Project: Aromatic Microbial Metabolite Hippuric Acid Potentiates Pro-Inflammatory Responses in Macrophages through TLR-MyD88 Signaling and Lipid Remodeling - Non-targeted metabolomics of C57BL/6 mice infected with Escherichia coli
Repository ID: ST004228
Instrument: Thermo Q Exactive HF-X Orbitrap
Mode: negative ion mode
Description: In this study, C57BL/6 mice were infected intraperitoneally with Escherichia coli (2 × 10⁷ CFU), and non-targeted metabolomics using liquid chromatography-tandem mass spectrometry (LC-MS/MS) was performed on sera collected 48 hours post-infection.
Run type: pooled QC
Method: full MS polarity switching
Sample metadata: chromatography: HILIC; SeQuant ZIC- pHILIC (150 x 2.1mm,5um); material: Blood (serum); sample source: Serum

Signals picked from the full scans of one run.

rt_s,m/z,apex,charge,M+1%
526,161.0455,8.9e6,-,-
526,119.0349,5.3e6,-,-
526,219.1755,4.4e6,-,-
527,113.0244,2.4e7,1,5
527,195.0510,1.7e7,1,6
527,71.0138,1.5e7,-,-
527,359.1198,1.2e7,1,13
527,143.0349,5.5e6,-,-
527,79.9573,5.0e6,-,-
528,88.0404,3.8e7,1,4
529,113.0244,2.0e7,-,-
529,310.1258,1.6e7,1,10
530,89.0244,1.1e7,-,-
531,547.1694,6.2e6,-,-
532,94.9807,1.8e7,-,-
533,88.0405,4.4e7,-,-
533,219.1756,4.4e6,-,-
535,130.0622,1.9e7,-,-
535,361.0077,4.5e6,1,3
536,129.0194,4.6e6,1,4
537,254.9820,1.8e7,-,-
537,145.0619,8.3e6,1,16
537,191.0199,6.5e6,1,6
537,147.0299,6.5e6,1,5
538,286.0605,7.1e6,1,8
540,254.9820,1.9e7,1,6
540,161.0457,1.0e7,1,6
542,94.9807,1.7e7,-,-
542,219.1756,4.6e6,-,-
544,324.0939,6.1e6,1,11
546,146.0458,2.3e7,-,-
546,127.0514,1.0e7,1,4
546,313.1133,5.4e6,1,10
547,145.0619,2.4e8,1,6
547,94.9807,1.7e7,-,-
547,188.0566,8.8e6,1,7
548,128.0354,8.0e6,1,4
550,94.9807,1.6e7,-,-
550,147.0428,6.3e6,1,5
551,152.0597,9.3e6,-,-
